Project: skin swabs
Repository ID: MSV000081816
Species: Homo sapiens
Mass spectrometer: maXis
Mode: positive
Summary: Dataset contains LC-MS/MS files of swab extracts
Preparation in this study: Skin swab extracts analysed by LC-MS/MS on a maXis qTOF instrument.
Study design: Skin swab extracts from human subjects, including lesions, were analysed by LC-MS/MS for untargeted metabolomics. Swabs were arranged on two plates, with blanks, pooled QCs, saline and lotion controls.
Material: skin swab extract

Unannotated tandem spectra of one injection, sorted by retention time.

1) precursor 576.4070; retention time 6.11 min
strong (>30%): 576.4096
medium (5-30%): 121.0672 131.0721 133.0887 147.1042 149.0199 163.0984 165.0909 175.0948 177.1220 203.1642 208.0526 232.1268 259.2037 277.2206 320.2306 342.0718 428.3360 447.2564 455.3179 559.3694 573.3717

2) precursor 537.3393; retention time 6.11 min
strong (>30%): 537.3408
medium (5-30%): 187.1544 255.2530 385.2939 493.3307 503.3468 534.4019 535.3617
weak (<5%): 103.0763 189.1653 215.1987 216.1975 217.0634 229.1940 240.2356 254.2496 278.2108 310.1870 399.3063 403.2271 494.3182 495.3499

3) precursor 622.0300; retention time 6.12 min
strong (>30%): 622.0300
medium (5-30%): 101.0586 332.9327 603.4113 619.4073 620.4337
weak (<5%): 95.0880 177.1099 205.1088 219.1277 227.9286 321.2337 325.2148 329.9479 333.9636 349.9604 351.9540 413.9733 415.9754 443.3453 475.9988 540.5567

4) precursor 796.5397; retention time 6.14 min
strong (>30%): 796.5419
medium (5-30%): 89.0560 93.0767 103.0731 158.0859 193.1283 209.1149 233.1907 259.2074 269.1775 269.2217 277.2110 416.1470 477.2859 487.2294 501.2515 648.4771 649.4720 735.3414 780.8155 793.5132 794.9561

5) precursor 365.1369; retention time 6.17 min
strong (>30%): 365.1338
medium (5-30%): 178.9942 195.0520 217.1897 218.1108 238.2595 239.1631 257.2275 267.2290 268.2579 272.2195 300.1991 303.2554 304.2355 311.2381 318.2141 347.2086 363.2370 363.3172
weak (<5%): 363.1650

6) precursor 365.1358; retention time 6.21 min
strong (>30%): 365.1351
medium (5-30%): 98.9829 175.0880 187.0942 222.9837 232.0071 243.0970 255.1722 303.2169 307.2221 315.9930 323.2307 342.1202 344.1783 345.0914 363.2569

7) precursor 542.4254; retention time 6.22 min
strong (>30%): 542.4251
medium (5-30%): 133.0847 142.1638 175.1166 175.1363 177.1171 185.1889 189.0380 227.2004 229.1546 229.2158 273.2376 459.2826 461.2530 465.3833 525.4002 526.3890 539.2584 539.4192 540.2789 540.4139 540.8552

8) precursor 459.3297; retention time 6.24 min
strong (>30%): 459.3298
medium (5-30%): 377.3208 439.3568 440.3658 457.3723
weak (<5%): 86.0685 109.1004 133.0859 151.1980 195.1257 201.1686 204.1488 227.2064 229.1572 243.2502 260.1995 345.2779 393.3123 401.1707 404.1688 422.3441 450.3096

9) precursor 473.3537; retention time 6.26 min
strong (>30%): 133.0844 227.2009 455.3476
medium (5-30%): 95.0919 131.0693 147.1188 149.1238 178.1687 191.1785 204.1899 219.1757 221.1949 228.1858 354.1937 363.2140 369.2750 397.3126 428.1563 437.3657 438.3433 442.7863 471.3267

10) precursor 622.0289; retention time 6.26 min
strong (>30%): 622.0292
medium (5-30%): 81.0689 103.0818 131.1080 133.0808 148.1019 191.1243 269.2159 283.1354 290.9424 292.3476 297.0449 321.2437 371.2595 378.2048 411.9946 461.3413 500.8458 540.0002 619.3066 619.4146 620.4360

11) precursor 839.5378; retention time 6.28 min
strong (>30%): 839.5353
weak (<5%): 117.0903 134.0979 177.1129 227.1982 228.2030 335.1307 367.1705 457.2306 468.3607 545.2737 639.3478 706.0864 792.1028 813.5243 835.5270 835.5754 836.2689 836.5834 837.5667 837.5975 837.7495

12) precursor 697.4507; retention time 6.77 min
strong (>30%): 697.4503
medium (5-30%): 90.0639 177.1122 215.1956 253.1406 274.0820 383.2337 417.2665 597.4514 619.4385 679.3528 695.4518
weak (<5%): 134.0899 202.1706 261.2248 283.8433 299.1145 325.2187 373.2336 465.3485 601.2971 695.7370

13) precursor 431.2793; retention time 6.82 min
strong (>30%): 311.2950 429.3180
medium (5-30%): 90.0630 127.0702 131.9738 133.0873 145.0988 151.0955 177.1134 191.1671 201.1479 203.1251 221.1333 227.0947 228.1207 240.2329 250.1634 254.1414 311.3349 312.3001 325.1842 329.1975

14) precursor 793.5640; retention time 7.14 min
strong (>30%): 793.5619
weak (<5%): 133.0853 160.1038 227.1980 306.7298 381.3437 481.3265 499.3756 504.3235 520.2883 603.3149 604.3322 632.1696 660.4611 688.4789 727.4921 772.5883 773.4373 773.5707 790.6340 791.5043 791.5807

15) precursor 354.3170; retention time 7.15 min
strong (>30%): 313.2923 331.3064 354.3195
medium (5-30%): 75.0252 97.0502 99.0623 103.0575 111.1143 113.0774 125.1302 129.0785 147.0863 217.9298 226.2131 253.1171 273.2358 314.2613 329.2872 332.3088 337.3112 338.0403 338.3458

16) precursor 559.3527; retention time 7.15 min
strong (>30%): 479.3941 480.3950
medium (5-30%): 105.0878 127.1447 132.1089 133.0885 177.1123 179.1289 211.2065 229.2135 239.1496 254.2500 265.1581 280.1714 302.1990 321.2073 345.2547 360.1577 479.3366 481.4042 557.3089 559.3538

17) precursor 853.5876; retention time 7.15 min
strong (>30%): 853.5854
medium (5-30%): 140.0694 165.0906 209.0434 246.0441 252.1554 289.9423 299.9302 345.1330 365.3050 401.1841 441.2254 547.8766 556.2843 642.4212 673.2353 675.9879 765.5322 807.9981 808.9998 851.5764 851.6323

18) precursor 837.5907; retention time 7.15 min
strong (>30%): 837.5891
medium (5-30%): 835.5816
weak (<5%): 99.0481 171.0315 175.1306 177.1114 189.1635 191.1335 211.1351 291.2259 309.2285 342.2551 419.2381 429.2654 583.9774 606.3168 637.4156 658.9505 722.5425 833.6244 835.4426 835.6748

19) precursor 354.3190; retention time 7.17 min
strong (>30%): 331.3019 354.3203
medium (5-30%): 95.0097 107.9639 113.0809 130.0832 135.0879 145.1096 164.1493 191.1451 221.1793 229.2007 283.1507 293.1709 296.2859 311.1579 313.2867 329.2057 331.3372 332.3062 338.3413 352.3170

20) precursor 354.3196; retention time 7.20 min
strong (>30%): 331.2980 354.3196
medium (5-30%): 117.0820 145.1076 147.0814 187.9541 289.2292 302.1317 313.2939 332.3081 332.9887 339.2921
weak (<5%): 198.9907 209.1407 255.2038 311.1571 316.9182 352.3277

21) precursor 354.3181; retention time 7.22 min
strong (>30%): 113.0765 295.2823 331.3005 354.3192
medium (5-30%): 99.0644 129.0731 132.1009 147.0827 181.1929 184.9932 199.0323 233.0518 239.2304 296.2175 308.2113 313.0459 313.2972 314.1549 314.2871 326.2951 332.2979 337.1817

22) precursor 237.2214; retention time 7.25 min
strong (>30%): 97.0657 105.0759 121.1008 123.1175 163.1447 192.1155 201.1673 219.2082

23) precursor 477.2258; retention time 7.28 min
strong (>30%): 477.2249
medium (5-30%): 133.0873 279.0598 283.1748 389.1708 439.3598 457.3720
weak (<5%): 105.0729 111.1141 147.1234 173.1345 177.1134 195.1202 201.1620 223.1735 229.2140 249.1876 280.0618 339.2886 390.1659 436.1834 475.3729

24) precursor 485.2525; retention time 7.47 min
strong (>30%): 485.2513
medium (5-30%): 127.1488 144.0823 185.1294 203.0896 273.2395 293.1827 294.2010 295.2193 323.0926 326.2745 351.2039 405.3529 423.3312 436.2087 441.3422 443.1906 445.2239 459.2141 469.2338 483.3602 483.3703

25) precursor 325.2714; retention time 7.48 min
strong (>30%): 325.2693
medium (5-30%): 161.1329 239.1998
weak (<5%): 303.2892

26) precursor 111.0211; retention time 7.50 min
strong (>30%): 87.0021 90.5052 98.5125 99.0170 99.5116

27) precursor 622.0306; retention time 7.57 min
strong (>30%): 622.0325
medium (5-30%): 101.0971 133.0911 165.1024 175.1150 271.2094 292.9218 333.9490 337.2535 393.9686 401.1647 437.9958 478.0027 487.3576 540.3057 558.0237 619.3897 619.4343 619.5370 620.0653 620.4293
weak (<5%): 237.1822

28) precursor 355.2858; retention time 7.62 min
strong (>30%): 295.2803 331.3050 332.3028 355.2859
medium (5-30%): 98.1049 99.0618 113.0773 127.1127 142.1672 147.0820 179.1752 185.1348 213.1673 251.2365 254.1378 313.1430 313.2966 314.2982 315.2380 341.2177 352.0455 353.2846

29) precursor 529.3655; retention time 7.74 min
strong (>30%): 97.1003 133.0831 169.2016 265.1718 313.3047 346.2692 421.2473 526.3185 527.3587 529.3655
medium (5-30%): 134.0983 140.0319 177.1124 211.1148 221.1400 224.1333 252.1920 287.2003 314.3130 414.7573 507.2868 527.3187

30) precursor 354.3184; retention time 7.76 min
strong (>30%): 313.2882 331.3026 354.3190
medium (5-30%): 77.0045 85.0971 87.0248 99.0611 101.0463 103.0516 111.1194 113.0819 114.0667 123.0709 127.0965 131.0876 140.0972 158.1013 187.0256 296.2732 309.3486 314.3203 332.3150

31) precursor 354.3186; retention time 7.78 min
strong (>30%): 331.3008 354.3162
medium (5-30%): 77.0024 99.0614 104.0333 107.0512 113.0759 118.0751 121.0667 129.9539 136.0922 141.1096 176.1546 230.2110 243.1738 295.2881 311.2292 313.2863 314.2967 332.3056 333.3005 334.3027

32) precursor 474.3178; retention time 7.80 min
strong (>30%): 474.3163
medium (5-30%): 133.0857 472.3594
weak (<5%): 121.0160 139.0161 166.0891 177.1106 210.1242 217.1082 219.0973 229.1424 254.1346 309.1826 313.3406 344.7584 351.1926 437.2446 441.3711 463.3135 463.8285 464.3270 471.3350

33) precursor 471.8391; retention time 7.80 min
strong (>30%): 83.0857 89.0583 127.1473 133.0865 133.1112 141.1647 185.0838 187.1442 210.1159 221.1408 221.1574 232.1259 235.9612 254.1399 340.2176 351.7018 377.2216 421.2472 463.3217 463.8304 471.8339
medium (5-30%): 415.2569

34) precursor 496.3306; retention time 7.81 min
strong (>30%): 113.1402 133.0968 146.0903 175.1321 243.1531 312.1966 479.3547
medium (5-30%): 137.0581 147.1006 210.1207 227.2337 229.2175 257.2283 259.1708 292.2313 311.0151 359.2520 395.2777 398.2852 475.3918 493.8487 494.8216

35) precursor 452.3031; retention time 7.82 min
strong (>30%): 452.2998
medium (5-30%): 89.0592 125.1012
weak (<5%): 85.0995 95.0860 97.1011 111.1154 117.0913 133.0817 155.1761 172.1675 177.0998 199.1470 225.2545 261.2309 336.3114 376.2824 377.2765 417.3134 441.3119 442.3037 449.7329

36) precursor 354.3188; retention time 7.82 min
strong (>30%): 313.2947 331.3041 354.3209
medium (5-30%): 112.0639 113.0783 118.0363 139.1163 147.0870 314.2949 332.3094
weak (<5%): 97.1007 99.0614 101.0484 111.0651 129.0710 131.0662 163.1643 170.1064 239.1685 311.2813 349.2343 352.2960

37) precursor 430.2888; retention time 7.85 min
strong (>30%): 410.3881 428.3964 430.2923
medium (5-30%): 109.1049 149.1349 152.1334 163.1443 177.1104 177.1634 191.1795 193.1970 195.2000 205.1907 206.2051 207.2111 220.2157 221.2178 234.2321 277.2786 347.0413 409.3951 427.3876

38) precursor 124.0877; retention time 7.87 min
strong (>30%): 124.0873
medium (5-30%): 97.0635

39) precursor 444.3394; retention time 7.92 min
strong (>30%): 115.1129 117.0939 175.1284
medium (5-30%): 115.0799 117.9720 173.1525 177.1136 205.1673 251.1829 252.8954 255.0580 291.2187 292.2313 344.9540 345.1789 349.2534 358.1705 385.2496 389.0307 407.2969 441.3820 442.3735

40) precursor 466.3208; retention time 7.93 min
strong (>30%): 466.3178
medium (5-30%): 98.9902 115.1040 173.1517 182.0427 210.1867 242.2637 261.0655 272.2635 444.0342 447.3619 450.3477 451.3307 452.5056 464.3462

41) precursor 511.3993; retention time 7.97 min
strong (>30%): 261.2213
medium (5-30%): 82.9512 93.0684 95.0857 103.0767 107.0904 115.0735 117.0917 134.0733 135.0856 137.1320 157.1201 162.9030 230.0061 262.2265 319.2618 320.2629 405.3177 412.1791 471.2800 484.2329 509.2335

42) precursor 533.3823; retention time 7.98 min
strong (>30%): 533.3828
medium (5-30%): 530.4152
weak (<5%): 97.0951 101.0594 103.0721 153.0552 157.1143 230.0813 260.1475 263.8950 271.1503 271.2582 277.1980 332.2561 337.2338 385.0058 407.2044 429.2800 447.2779 493.3289 531.3553 531.4061

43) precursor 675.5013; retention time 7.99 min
strong (>30%): 675.5001
medium (5-30%): 672.4947
weak (<5%): 179.0907 218.1064 302.2987 373.2185 374.1779 395.2584 449.2627 481.4483 482.3623 534.8353 549.3041 592.3737 609.3474 621.4244 656.4572 671.4977 672.4229 672.5383 673.5065 673.5404

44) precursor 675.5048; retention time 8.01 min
strong (>30%): 675.5003
weak (<5%): 131.1082 201.0856 231.2080 233.0667 239.0296 336.1634 345.1758 352.3605 365.2516 407.1625 409.3530 426.2000 448.2669 475.2031 561.4091 562.3574 570.3156 640.7809 671.5144 672.5002 672.5351

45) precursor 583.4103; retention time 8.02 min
strong (>30%): 146.8793 347.2023 583.4179
medium (5-30%): 125.0882 160.0642 168.1103 203.1735 215.1985 227.0368 227.0931 229.2115 235.1557 235.1783 253.1341 273.1599 441.3291 452.4168 453.2968 507.3025 529.3719 565.0557 580.4366

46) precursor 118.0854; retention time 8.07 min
strong (>30%): 118.0864
medium (5-30%): 117.9694 118.1086

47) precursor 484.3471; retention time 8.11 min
strong (>30%): 81.0315 115.1127 117.0933 173.1535 203.1811 356.1744 426.3871 482.3649
medium (5-30%): 76.0758 82.9428 137.1299 139.1137 175.1310 189.1675 217.1925 229.1210 235.2033 243.1739 329.2339 346.2022 425.3756 443.4012

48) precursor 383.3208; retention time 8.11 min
strong (>30%): 95.0843 121.1043 127.1105 228.1282 243.2233 338.3502 339.3536 368.3883 381.3214
medium (5-30%): 155.1438 303.3090

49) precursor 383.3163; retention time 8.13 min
strong (>30%): 359.3347 383.3126
medium (5-30%): 109.1029 127.1089 185.9907 201.1591 298.2293 311.3154 339.2431 339.3516 365.3251 381.3225

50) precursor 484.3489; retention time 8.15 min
strong (>30%): 81.0343 115.1124 117.0919 173.1524 175.1334 214.1534 231.1950 233.1680 291.2161 481.3592 482.3606
medium (5-30%): 160.9906 166.0928 170.0662 190.0279 231.2177 259.2352 289.2385 290.2095 367.1324 370.2588 370.2870

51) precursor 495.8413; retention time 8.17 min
strong (>30%): 115.1112 173.1525 186.1110 264.2373 279.8080 389.8602 468.8349 495.8428
medium (5-30%): 152.1248 165.9156 175.1363 196.8612 204.1859 437.7200 467.1898 494.2715 494.3239

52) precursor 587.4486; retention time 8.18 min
strong (>30%): 261.2198 569.4303 587.4507
medium (5-30%): 81.0299 157.1249 158.0701 186.1904 193.1218 199.0993 262.2289 291.1636 309.2028 313.1990 319.2790 413.9711 419.2901 435.2505 505.2971 505.3335 573.4457 584.4059 585.3707

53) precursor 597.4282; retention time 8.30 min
strong (>30%): 87.0436 89.0625 101.0586 117.0893 147.0996 172.1788 175.1325 177.1115 199.2040 281.1026 299.2555 333.1776 341.3426 351.9306 354.3048 360.8123 367.2329 435.2925 469.8205 572.0018 587.4068 595.3871

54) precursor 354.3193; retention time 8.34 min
strong (>30%): 331.3011 354.3201
medium (5-30%): 113.1342 117.0727 131.0857 147.0866 149.0953 154.1023 196.8655 229.1867 313.2928 332.3080
weak (<5%): 170.0948 215.1423 243.1903 266.1467 279.3329 294.9046 295.2802 309.9431 331.3766 336.3204

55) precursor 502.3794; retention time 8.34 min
strong (>30%): 115.1103 117.0903 173.1527 175.1329 233.1749
medium (5-30%): 115.0718 118.0976 137.0080 145.1243 173.1172 174.1588 203.1673 231.2025 232.2061 234.1818 267.1442 307.2456 349.2540 499.3595 499.4000 499.9722 500.3763

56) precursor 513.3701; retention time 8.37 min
strong (>30%): 115.1116 117.0892 173.1567 231.2023 347.2712 429.2752
medium (5-30%): 81.0364 116.1192 117.1203 175.0941 175.1391 179.0414 185.1358 232.2043 250.2044 348.2904 369.2623 389.2468 411.2624 481.4020 510.3478 511.3463

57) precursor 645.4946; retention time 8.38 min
strong (>30%): 645.4896
medium (5-30%): 87.0830 147.1007 157.1043 175.1084 175.1362 193.1190 213.2255 249.0452 261.2217 262.2213 320.2649 340.9344 394.2906 462.2747 469.3074 625.7424 627.4786 643.4361 643.4859
weak (<5%): 377.2996 641.4244

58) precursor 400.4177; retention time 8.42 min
strong (>30%): 107.0814 147.1185 184.8905 353.3949 366.2214 382.4027 383.4078
medium (5-30%): 180.1781 228.1199 345.2366 352.3997 380.3474 382.9523 383.3133 398.3529

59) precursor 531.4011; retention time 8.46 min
strong (>30%): 117.0908 173.1537 175.1349 291.2153 362.2008 417.2482 473.3348 528.4007
medium (5-30%): 142.9492 147.1010 175.1090 177.1112 177.1344 184.8925 213.2196 234.1762 309.9718 381.2404 394.3025 408.2961 414.2620 476.3878

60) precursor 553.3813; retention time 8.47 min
strong (>30%): 553.3806
medium (5-30%): 550.6256
weak (<5%): 115.1124 117.0882 173.1524 191.1373 214.1545 231.1949 233.1744 255.1616 290.2450 301.2163 301.7285 372.2452 431.2641 536.9915 542.8959 543.3907 550.9174 551.0146 551.4010 551.6317

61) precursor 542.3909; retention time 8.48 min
strong (>30%): 115.1115 117.0904 173.1570 174.1605 214.1505 231.1941 233.1745 371.2382 429.2748
medium (5-30%): 76.0740 81.0321 99.0836 101.0960 175.1343 185.1346 231.1695 232.2106 331.2072 347.2794 369.2830 487.3123 539.2513

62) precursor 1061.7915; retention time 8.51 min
strong (>30%): 115.1128 173.1549 231.1947 1061.7906
medium (5-30%): 117.0966 175.1349 232.1987 233.1719 249.2023 289.2413 309.2361 347.2845 349.2500 405.3221 463.3614 465.3532 581.4075 893.6498
weak (<5%): 101.0963 115.0660 625.4369 905.6234

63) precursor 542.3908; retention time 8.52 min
strong (>30%): 81.0314 115.1120 173.1531 214.1555 231.1949
medium (5-30%): 101.0968 116.1157 117.0925 174.1570 175.1328 185.1338 233.1764 243.1763 272.1949 289.2363 347.2779 348.2821 371.2427 388.2790 429.2823 503.3556
weak (<5%): 485.3436
